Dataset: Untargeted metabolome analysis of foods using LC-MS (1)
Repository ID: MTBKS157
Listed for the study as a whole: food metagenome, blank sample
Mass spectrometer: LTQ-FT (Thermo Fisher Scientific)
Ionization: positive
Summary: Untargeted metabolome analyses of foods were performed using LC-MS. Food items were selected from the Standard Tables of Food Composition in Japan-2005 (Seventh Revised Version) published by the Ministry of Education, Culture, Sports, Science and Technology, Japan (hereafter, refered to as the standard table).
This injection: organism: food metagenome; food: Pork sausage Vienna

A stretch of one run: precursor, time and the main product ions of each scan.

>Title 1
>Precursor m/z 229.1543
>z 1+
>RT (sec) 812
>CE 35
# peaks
170.0062, int 138 | 142.0084, int 1000 | 125.9609, int 35
123.9038, int 94 | 69.9648, int 74
$$$$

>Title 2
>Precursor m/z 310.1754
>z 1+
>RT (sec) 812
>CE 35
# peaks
292.1067, int 30 | 213.0648, int 1000 | 194.9717, int 551
181.0913, int 23 | 167.0718, int 27 | 125.9176, int 182
115.9455, int 44 | 97.8730, int 24
$$$$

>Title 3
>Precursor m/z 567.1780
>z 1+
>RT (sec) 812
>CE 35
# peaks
558.9342, int 52 | 558.1516, int 209 | 554.8332, int 129
549.3120, int 187 | 548.2484, int 160 | 540.5043, int 77
535.8981, int 73 | 531.4172, int 49 | 522.3300, int 151
513.4229, int 55 | 512.4749, int 108 | 492.0659, int 56
473.3155, int 63 | 455.0071, int 86 | 438.1406, int 115
436.9484, int 83 | 434.6872, int 110 | 430.9973, int 1000
421.1467, int 55 | 309.0012, int 78 | 299.1756, int 73
298.1584, int 58
$$$$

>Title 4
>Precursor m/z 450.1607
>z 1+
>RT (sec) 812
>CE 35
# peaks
441.7493, int 23 | 440.8376, int 58 | 432.1644, int 89
431.0711, int 63 | 413.3536, int 47 | 375.1649, int 21
330.0399, int 32 | 321.1081, int 88 | 314.1789, int 34
310.2797, int 24 | 304.2565, int 48 | 303.2694, int 48
268.9392, int 1000 | 249.1372, int 22 | 234.8895, int 24
136.9724, int 126
$$$$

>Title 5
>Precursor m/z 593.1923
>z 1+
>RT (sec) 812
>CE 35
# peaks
583.3159, int 79 | 576.4368, int 65 | 575.1861, int 194
574.3295, int 235 | 561.0941, int 42 | 553.7017, int 81
543.9706, int 38 | 500.5909, int 41 | 489.3449, int 49
482.3262, int 41 | 463.9890, int 100 | 460.9793, int 113
457.0327, int 80 | 439.1769, int 45 | 438.4007, int 182
431.0388, int 1000 | 399.2043, int 47 | 376.3200, int 61
299.3226, int 113 | 298.7190, int 207 | 294.9390, int 62
271.2034, int 48
$$$$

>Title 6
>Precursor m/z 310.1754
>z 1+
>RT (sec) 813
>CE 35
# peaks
292.1245, int 26 | 213.0896, int 1000 | 195.0351, int 491
181.1140, int 26 | 167.1286, int 36 | 125.9178, int 146
115.9771, int 60
$$$$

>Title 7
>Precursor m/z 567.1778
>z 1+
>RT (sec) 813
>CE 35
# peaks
558.3100, int 91 | 553.9665, int 202 | 550.3762, int 65
549.1450, int 308 | 548.2531, int 131 | 539.7757, int 83
537.7216, int 66 | 526.6041, int 116 | 525.7781, int 66
500.8278, int 68 | 494.1075, int 93 | 491.5130, int 73
452.4764, int 71 | 448.1030, int 80 | 446.7576, int 116
438.1224, int 98 | 431.0238, int 1000 | 420.2564, int 95
391.1170, int 88 | 363.3736, int 69 | 310.2101, int 86
299.1089, int 168
$$$$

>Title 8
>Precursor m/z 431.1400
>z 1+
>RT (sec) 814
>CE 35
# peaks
422.8480, int 78 | 415.2104, int 185 | 414.0987, int 115
396.2675, int 49 | 391.3354, int 53 | 390.6723, int 66
365.3463, int 87 | 356.2134, int 57 | 329.6888, int 62
315.0966, int 34 | 310.1456, int 50 | 303.0518, int 237
298.9123, int 68 | 288.7711, int 29 | 283.0947, int 103
269.1122, int 32 | 262.1202, int 50 | 254.1468, int 31
229.1689, int 290 | 204.1529, int 318 | 137.9808, int 526
136.9496, int 1000
$$$$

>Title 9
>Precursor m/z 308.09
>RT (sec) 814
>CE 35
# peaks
290.1579, int 107 | 245.0981, int 21 | 233.1107, int 169
178.9657, int 1000 | 161.9412, int 194 | 143.8523, int 23
$$$$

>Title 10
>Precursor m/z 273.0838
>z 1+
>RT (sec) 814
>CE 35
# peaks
264.2367, int 21 | 255.1355, int 88 | 137.0009, int 1000
$$$$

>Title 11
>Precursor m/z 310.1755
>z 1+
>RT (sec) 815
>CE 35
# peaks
292.1245, int 51 | 213.1414, int 1000 | 195.0022, int 518
181.0388, int 24 | 167.0271, int 26 | 125.9228, int 152
116.0191, int 66
$$$$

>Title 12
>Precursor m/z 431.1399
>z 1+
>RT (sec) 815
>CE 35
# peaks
420.9477, int 141 | 417.7822, int 93 | 415.2167, int 496
414.2368, int 1000 | 413.2694, int 250 | 401.1794, int 80
395.9547, int 246 | 373.6700, int 168 | 360.2675, int 78
346.8683, int 238 | 340.9769, int 114 | 317.1548, int 592
303.1350, int 463 | 301.0855, int 154 | 294.2150, int 99
283.1585, int 404 | 260.2893, int 108 | 248.0230, int 90
229.2367, int 239 | 204.2442, int 254 | 136.9354, int 920
128.9997, int 150
$$$$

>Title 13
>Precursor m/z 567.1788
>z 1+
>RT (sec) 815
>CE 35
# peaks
557.6668, int 283 | 555.6525, int 249 | 549.2473, int 519
548.2667, int 498 | 541.9839, int 159 | 535.7843, int 226
522.9931, int 175 | 520.9678, int 122 | 518.0714, int 312
515.1086, int 204 | 514.2951, int 134 | 503.4568, int 173
452.2927, int 167 | 450.6883, int 276 | 438.3419, int 138
437.1899, int 246 | 434.9145, int 301 | 431.0141, int 1000
420.2112, int 278 | 405.0667, int 128 | 352.1912, int 131
298.0206, int 125
$$$$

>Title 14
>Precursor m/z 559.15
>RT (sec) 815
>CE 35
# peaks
291.0771, int 1000 | 159.0183, int 23
$$$$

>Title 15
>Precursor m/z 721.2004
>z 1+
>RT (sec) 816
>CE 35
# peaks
453.1583, int 1000 | 291.1628, int 78
$$$$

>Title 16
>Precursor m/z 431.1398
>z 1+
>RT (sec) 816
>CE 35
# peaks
425.7587, int 239 | 422.3999, int 315 | 415.2921, int 136
414.4461, int 1000 | 411.8304, int 146 | 405.1125, int 207
395.8745, int 503 | 388.3784, int 136 | 387.3624, int 205
368.9634, int 133 | 357.0429, int 291 | 319.1871, int 187
302.9883, int 959 | 298.2821, int 128 | 283.1298, int 687
281.2569, int 168 | 280.3429, int 134 | 229.1156, int 388
204.1307, int 382 | 137.8866, int 515 | 136.9480, int 836
128.9697, int 199
$$$$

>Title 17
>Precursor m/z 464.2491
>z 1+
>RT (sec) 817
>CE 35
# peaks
349.2330, int 87 | 335.0760, int 24 | 310.1782, int 1000
252.2237, int 29 | 213.1779, int 29 | 195.0745, int 22
$$$$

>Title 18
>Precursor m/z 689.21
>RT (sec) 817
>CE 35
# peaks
672.1324, int 106 | 671.1941, int 180 | 630.4063, int 37
629.3505, int 562 | 569.2944, int 35 | 528.3178, int 35
527.2454, int 1000 | 510.3732, int 50 | 509.2711, int 649
467.3282, int 91 | 365.2761, int 334 | 347.2263, int 241
$$$$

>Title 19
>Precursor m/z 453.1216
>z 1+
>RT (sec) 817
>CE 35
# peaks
435.1349, int 43 | 317.2417, int 1000 | 159.0518, int 394
$$$$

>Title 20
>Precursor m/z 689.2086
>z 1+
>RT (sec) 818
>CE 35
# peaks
676.3242, int 22 | 672.1751, int 38 | 671.2197, int 61
665.1450, int 25 | 630.4307, int 85 | 629.3024, int 613
569.2072, int 65 | 528.2420, int 68 | 527.2664, int 1000
510.1999, int 110 | 509.2505, int 774 | 467.1585, int 55
365.2171, int 297 | 347.1478, int 253 | 305.1436, int 23
$$$$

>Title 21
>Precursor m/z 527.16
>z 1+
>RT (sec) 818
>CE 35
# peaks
510.4268, int 23 | 509.2928, int 167 | 468.4853, int 27
467.3401, int 334 | 407.1974, int 22 | 378.4476, int 24
366.2511, int 24 | 365.2145, int 1000 | 348.1925, int 36
347.1750, int 477 | 305.0569, int 38
$$$$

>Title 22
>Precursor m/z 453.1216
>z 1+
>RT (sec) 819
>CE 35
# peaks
435.2571, int 26 | 317.1058, int 1000 | 158.9890, int 374
$$$$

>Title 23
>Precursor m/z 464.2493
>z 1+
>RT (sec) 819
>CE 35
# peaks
349.2191, int 74 | 310.1805, int 1000 | 252.1179, int 26
213.2583, int 24
$$$$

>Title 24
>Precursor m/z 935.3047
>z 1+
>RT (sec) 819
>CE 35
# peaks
921.1643, int 73 | 918.6943, int 367 | 917.5389, int 1000
908.2018, int 112 | 900.5430, int 76 | 888.5009, int 141
873.4478, int 65 | 843.0290, int 128 | 838.4628, int 79
809.9616, int 78 | 778.5969, int 103 | 777.5192, int 221
745.9996, int 67 | 739.2566, int 81 | 696.7747, int 78
680.5482, int 60 | 677.9370, int 63 | 627.1631, int 96
573.5631, int 59 | 548.1126, int 141 | 511.4100, int 57
479.9803, int 56
$$$$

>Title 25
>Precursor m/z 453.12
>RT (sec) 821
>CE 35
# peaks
435.1414, int 39 | 324.2399, int 23 | 317.1467, int 1000
159.0415, int 333
$$$$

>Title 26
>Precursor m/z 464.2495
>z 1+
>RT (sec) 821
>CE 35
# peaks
349.3198, int 60 | 335.0908, int 23 | 310.1671, int 1000
252.0493, int 26 | 213.1693, int 27
$$$$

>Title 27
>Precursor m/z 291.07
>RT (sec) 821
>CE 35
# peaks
272.1558, int 29 | 158.9448, int 1000
$$$$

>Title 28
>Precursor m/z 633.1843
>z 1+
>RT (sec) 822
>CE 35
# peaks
616.4769, int 467 | 615.5867, int 427 | 611.0408, int 257
601.3973, int 303 | 598.1039, int 323 | 596.2181, int 123
582.2191, int 117 | 577.2206, int 112 | 562.8289, int 290
533.1641, int 267 | 526.5740, int 109 | 504.9064, int 236
486.7607, int 891 | 480.3287, int 106 | 454.1862, int 293
445.1616, int 114 | 366.2488, int 781 | 365.2383, int 638
330.0218, int 106 | 324.9387, int 894 | 292.0741, int 1000
291.1096, int 354
$$$$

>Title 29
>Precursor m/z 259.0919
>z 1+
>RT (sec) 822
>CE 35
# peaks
249.9386, int 25 | 240.9726, int 41 | 129.9268, int 1000
$$$$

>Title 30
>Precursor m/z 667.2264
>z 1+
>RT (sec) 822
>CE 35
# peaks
650.2763, int 1000 | 649.6440, int 144 | 648.4930, int 52
538.0005, int 48 | 514.2313, int 26 | 417.7690, int 28
325.1310, int 70
$$$$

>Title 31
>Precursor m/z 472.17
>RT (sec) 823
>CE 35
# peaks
462.7120, int 23 | 453.9396, int 1000 | 436.2891, int 67
374.1669, int 34 | 343.1361, int 38 | 324.9722, int 203
309.9585, int 60 | 291.9033, int 249 | 288.2976, int 25
$$$$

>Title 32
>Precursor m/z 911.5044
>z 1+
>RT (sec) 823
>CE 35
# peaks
895.7070, int 67 | 894.5685, int 1000 | 893.5434, int 686
876.5223, int 24 | 852.6140, int 42 | 851.4792, int 36
815.5264, int 48 | 814.5349, int 462 | 797.6375, int 128
796.8320, int 53 | 755.4532, int 298 | 717.4959, int 28
658.5305, int 256 | 561.4073, int 85 | 505.3399, int 28
407.3124, int 52 | 349.2747, int 20
$$$$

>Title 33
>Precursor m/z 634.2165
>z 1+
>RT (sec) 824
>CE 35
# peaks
617.5583, int 132 | 616.3224, int 97 | 615.7120, int 355
607.6392, int 77 | 598.2551, int 102 | 588.0244, int 140
576.9226, int 172 | 562.9913, int 119 | 562.3520, int 78
536.1861, int 118 | 516.4460, int 98 | 511.8808, int 101
505.9343, int 70 | 504.8459, int 265 | 486.7879, int 987
486.0824, int 127 | 454.1979, int 110 | 366.0449, int 517
365.1387, int 1000 | 325.0771, int 963 | 292.0283, int 411
291.2411, int 655
$$$$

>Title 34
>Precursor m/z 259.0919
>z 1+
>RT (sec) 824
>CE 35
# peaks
241.0606, int 41 | 130.0200, int 1000
$$$$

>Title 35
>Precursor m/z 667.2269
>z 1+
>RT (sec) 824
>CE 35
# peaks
658.9913, int 32 | 650.3030, int 1000 | 649.6268, int 260
647.3724, int 43 | 637.1898, int 24 | 594.6337, int 22
538.1610, int 76 | 515.0519, int 27 | 514.1833, int 39
486.9540, int 27 | 477.2785, int 20 | 418.1417, int 26
325.1130, int 227
$$$$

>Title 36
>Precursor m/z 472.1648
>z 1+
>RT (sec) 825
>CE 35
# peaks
453.9250, int 1000 | 442.3407, int 21 | 436.2425, int 32
374.0533, int 31 | 342.8709, int 68 | 324.9077, int 200
310.0759, int 52 | 292.0443, int 163
$$$$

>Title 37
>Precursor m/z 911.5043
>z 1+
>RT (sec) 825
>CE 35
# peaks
894.5893, int 1000 | 893.5493, int 442 | 868.9640, int 21
852.5670, int 48 | 851.6940, int 21 | 850.5684, int 36
814.6251, int 534 | 797.4315, int 67 | 755.5192, int 143
717.3652, int 28 | 711.8972, int 21 | 662.1791, int 42
658.4416, int 81 | 571.5767, int 22 | 562.6595, int 41
561.4288, int 58 | 556.4966, int 24 | 505.2289, int 91
503.4883, int 22 | 488.4250, int 25 | 407.3112, int 36
333.1804, int 27
$$$$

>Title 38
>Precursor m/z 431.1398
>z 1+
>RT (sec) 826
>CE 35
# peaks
414.3546, int 30 | 413.2891, int 60 | 402.6949, int 37
394.8074, int 44 | 356.1215, int 51 | 346.3055, int 30
333.1288, int 31 | 302.1988, int 80 | 301.0963, int 44
136.9316, int 1000
$$$$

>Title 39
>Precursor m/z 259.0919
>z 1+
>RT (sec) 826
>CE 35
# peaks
241.1766, int 21 | 129.9235, int 1000
$$$$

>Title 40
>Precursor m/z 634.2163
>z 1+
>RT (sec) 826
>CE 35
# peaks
620.6302, int 139 | 616.1655, int 403 | 615.1674, int 69
604.0634, int 133 | 602.4243, int 111 | 598.2440, int 105
586.3094, int 244 | 562.6598, int 338 | 547.4055, int 75
517.9976, int 96 | 509.3038, int 83 | 507.4755, int 78
505.1434, int 72 | 504.4407, int 267 | 485.3044, int 76
454.0737, int 190 | 432.5232, int 186 | 366.1276, int 200
365.3167, int 567 | 325.0596, int 1000 | 291.9849, int 489
291.0859, int 448
$$$$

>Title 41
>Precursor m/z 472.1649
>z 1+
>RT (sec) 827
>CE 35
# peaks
463.5374, int 54 | 455.2224, int 46 | 454.0066, int 1000
453.3994, int 73 | 436.4027, int 59 | 392.0081, int 21
357.1908, int 21 | 343.0213, int 101 | 324.9565, int 211
309.9983, int 114 | 291.9677, int 277
$$$$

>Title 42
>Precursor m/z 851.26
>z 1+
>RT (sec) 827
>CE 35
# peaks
834.4618, int 20 | 833.4401, int 99 | 797.6285, int 22
792.5467, int 98 | 791.3734, int 720 | 731.2990, int 84
701.4456, int 23 | 690.3588, int 83 | 689.2631, int 1000
672.5799, int 62 | 671.3683, int 552 | 629.3615, int 157
527.2938, int 542 | 510.4320, int 30 | 509.3517, int 416
508.7458, int 24 | 467.3249, int 43 | 365.2216, int 45
347.2487, int 101
$$$$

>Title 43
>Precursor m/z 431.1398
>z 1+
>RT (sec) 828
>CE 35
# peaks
413.1686, int 122 | 412.1725, int 67 | 394.3281, int 22
387.2843, int 32 | 385.3179, int 58 | 382.4110, int 22
356.2562, int 64 | 346.2853, int 99 | 341.1007, int 26
333.2593, int 49 | 302.0438, int 64 | 301.2162, int 95
280.2219, int 41 | 279.2866, int 21 | 246.2388, int 39
203.0585, int 22 | 136.9067, int 1000
$$$$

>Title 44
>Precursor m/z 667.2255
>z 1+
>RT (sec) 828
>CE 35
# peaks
650.1152, int 1000 | 649.1058, int 57 | 631.5037, int 31
569.0943, int 32 | 537.8415, int 76 | 418.1834, int 34
365.2817, int 40 | 325.0842, int 198
$$$$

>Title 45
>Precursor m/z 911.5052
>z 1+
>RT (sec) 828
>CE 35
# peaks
895.5976, int 54 | 894.5709, int 1000 | 893.5931, int 558
867.7470, int 27 | 852.4904, int 27 | 851.4337, int 53
815.6150, int 24 | 814.5474, int 464 | 797.5317, int 110
796.6666, int 54 | 755.3889, int 232 | 717.5154, int 56
658.4725, int 234 | 602.3557, int 26 | 561.3592, int 39
505.3954, int 48 | 407.3237, int 39
$$$$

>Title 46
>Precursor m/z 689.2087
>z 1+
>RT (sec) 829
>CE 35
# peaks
672.3127, int 60 | 671.3147, int 78 | 631.2905, int 47
630.4040, int 270 | 629.2799, int 484 | 569.2194, int 41
529.3315, int 32 | 528.3541, int 375 | 527.2407, int 1000
510.3032, int 270 | 509.2477, int 661 | 468.3533, int 31
467.2488, int 44 | 366.2315, int 76 | 365.1912, int 394
348.1516, int 62 | 347.1976, int 373
$$$$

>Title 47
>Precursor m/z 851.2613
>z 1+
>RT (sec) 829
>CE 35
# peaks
833.3281, int 155 | 792.4489, int 170 | 791.3325, int 925
781.8859, int 21 | 778.2194, int 26 | 732.1893, int 44
731.3644, int 96 | 690.4539, int 67 | 689.3052, int 1000
672.3804, int 43 | 671.3232, int 532 | 629.3802, int 192
528.6526, int 27 | 527.2968, int 612 | 510.0494, int 50
509.1817, int 563 | 467.1186, int 26 | 365.3216, int 24
347.1260, int 141 | 304.9939, int 23 | 297.9899, int 21
$$$$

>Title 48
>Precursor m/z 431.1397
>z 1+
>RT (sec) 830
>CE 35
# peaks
423.3066, int 25 | 413.1732, int 92 | 399.0085, int 31
395.4126, int 46 | 359.1631, int 32 | 356.3799, int 85
333.2811, int 40 | 302.2329, int 51 | 282.0706, int 27
280.1650, int 53 | 246.2087, int 38 | 243.0826, int 22
136.9251, int 1000
$$$$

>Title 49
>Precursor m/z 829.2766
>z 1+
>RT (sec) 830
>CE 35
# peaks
810.0212, int 198 | 798.9162, int 147 | 784.3976, int 37
756.9743, int 103 | 708.5889, int 48 | 699.9437, int 219
691.9044, int 72 | 682.2972, int 79 | 678.2047, int 758
639.9869, int 99 | 619.0156, int 75 | 584.3266, int 183
580.1933, int 1000 | 579.5291, int 42 | 538.1828, int 99
528.3653, int 70 | 527.3024, int 535 | 485.0854, int 73
468.1782, int 154 | 417.9371, int 505 | 350.7176, int 80
325.3071, int 173
$$$$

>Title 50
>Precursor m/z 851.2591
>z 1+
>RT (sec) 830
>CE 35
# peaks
833.3786, int 74 | 792.4575, int 65 | 791.2816, int 729
731.3893, int 64 | 690.3256, int 54 | 689.2957, int 1000
672.4185, int 45 | 671.2960, int 552 | 629.4045, int 122
528.4644, int 20 | 527.3287, int 565 | 510.2928, int 32
509.2448, int 438 | 467.3260, int 38 | 365.1716, int 46
347.2182, int 131
$$$$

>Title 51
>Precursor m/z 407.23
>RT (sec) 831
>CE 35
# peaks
389.0559, int 21 | 310.1744, int 646 | 308.9937, int 23
213.1142, int 1000 | 194.9575, int 37
$$$$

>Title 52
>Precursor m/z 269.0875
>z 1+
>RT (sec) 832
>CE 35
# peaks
251.1116, int 188 | 223.1634, int 47 | 181.9760, int 112
138.0645, int 25 | 136.9055, int 1000
$$$$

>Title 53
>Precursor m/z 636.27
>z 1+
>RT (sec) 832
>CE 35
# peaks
618.1249, int 93 | 537.8582, int 58 | 508.3517, int 28
506.9979, int 273 | 505.0840, int 29 | 504.2449, int 42
486.9122, int 155 | 473.8439, int 55 | 456.2109, int 45
446.9011, int 64 | 397.1891, int 22 | 387.0804, int 29
377.1398, int 22 | 365.2794, int 48 | 324.9484, int 1000
289.0189, int 72 | 270.9158, int 61
$$$$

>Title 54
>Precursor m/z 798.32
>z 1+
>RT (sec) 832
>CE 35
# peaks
683.5923, int 26 | 669.1176, int 212 | 666.8861, int 75
649.0898, int 68 | 648.4631, int 33 | 487.0327, int 450
486.3322, int 111 | 465.5285, int 22 | 439.1721, int 33
373.1245, int 23 | 324.9307, int 1000 | 271.0293, int 48
252.8950, int 22
$$$$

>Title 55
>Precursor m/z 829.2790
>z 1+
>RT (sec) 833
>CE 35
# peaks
811.1748, int 94 | 769.3176, int 112 | 700.0870, int 488
678.1813, int 372 | 580.1190, int 1000 | 569.4735, int 32
487.1261, int 133 | 328.1308, int 35
$$$$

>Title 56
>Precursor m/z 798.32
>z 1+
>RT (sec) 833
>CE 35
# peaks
779.7469, int 55 | 772.7705, int 70 | 760.4462, int 173
684.0502, int 32 | 669.1114, int 46 | 648.8187, int 200
641.1428, int 28 | 618.2281, int 43 | 504.9433, int 81
488.5969, int 25 | 486.7634, int 434 | 324.9960, int 1000
271.0283, int 72 | 252.8539, int 45 | 249.9727, int 30
$$$$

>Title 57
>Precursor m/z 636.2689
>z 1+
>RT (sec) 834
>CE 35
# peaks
618.1099, int 150 | 600.2579, int 40 | 538.3039, int 22
507.1422, int 155 | 506.5309, int 25 | 505.1807, int 26
486.9675, int 142 | 473.9471, int 34 | 446.8842, int 22
365.0886, int 21 | 325.1233, int 1000 | 288.9727, int 95
271.0160, int 84
$$$$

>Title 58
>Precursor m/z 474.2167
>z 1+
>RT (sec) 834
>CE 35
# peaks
456.1924, int 1000 | 455.3725, int 232 | 448.7540, int 121
441.3206, int 137 | 438.0151, int 112 | 407.0557, int 93
400.7195, int 224 | 390.0938, int 214 | 384.3332, int 272
375.8578, int 195 | 359.3463, int 100 | 345.1349, int 290
344.0640, int 134 | 336.2790, int 152 | 326.9886, int 239
323.1732, int 119 | 319.1636, int 117 | 293.9509, int 680
292.0875, int 196 | 286.3000, int 142 | 285.1286, int 220
258.9347, int 94
$$$$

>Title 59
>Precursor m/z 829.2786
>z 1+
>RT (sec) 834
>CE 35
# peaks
812.1130, int 102 | 811.5024, int 463 | 793.1413, int 117
792.3894, int 106 | 789.2013, int 113 | 786.8874, int 124
786.2630, int 94 | 709.6611, int 188 | 700.1671, int 822
678.8254, int 155 | 649.1059, int 139 | 640.2927, int 120
620.1205, int 106 | 594.6163, int 166 | 580.2021, int 1000
577.1609, int 200 | 537.8439, int 179 | 531.5205, int 127
527.3802, int 798 | 520.2311, int 147 | 486.9709, int 241
312.0050, int 101
$$$$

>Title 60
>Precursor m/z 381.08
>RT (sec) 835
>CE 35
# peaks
364.2866, int 30 | 362.8975, int 270 | 349.1616, int 76
348.1899, int 62 | 334.9379, int 105 | 330.7642, int 26
321.0197, int 73 | 310.2017, int 27 | 291.2297, int 55
283.0877, int 56 | 266.1786, int 30 | 252.1599, int 146
251.1078, int 296 | 250.1024, int 49 | 249.1563, int 1000
234.0784, int 90 | 231.1486, int 37 | 226.0820, int 58
219.0438, int 114 | 213.2078, int 32 | 197.0238, int 25
151.0864, int 30
$$$$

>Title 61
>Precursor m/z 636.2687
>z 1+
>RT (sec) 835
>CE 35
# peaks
618.2354, int 105 | 567.0524, int 33 | 506.9404, int 129
487.0472, int 106 | 486.3758, int 95 | 474.0388, int 36
446.7040, int 23 | 324.9255, int 1000 | 288.9781, int 101
271.0320, int 73
$$$$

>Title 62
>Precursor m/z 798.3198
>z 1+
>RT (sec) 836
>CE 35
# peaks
669.2000, int 112 | 666.9347, int 45 | 648.9164, int 177
504.9905, int 29 | 486.7510, int 462 | 324.9568, int 1000
306.9598, int 23 | 288.9548, int 85 | 271.0150, int 93
$$$$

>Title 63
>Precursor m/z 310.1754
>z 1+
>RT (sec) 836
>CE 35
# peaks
292.0629, int 23 | 213.1351, int 1000 | 194.9398, int 522
167.0915, int 22 | 125.8883, int 143 | 116.0424, int 66
97.9771, int 29
$$$$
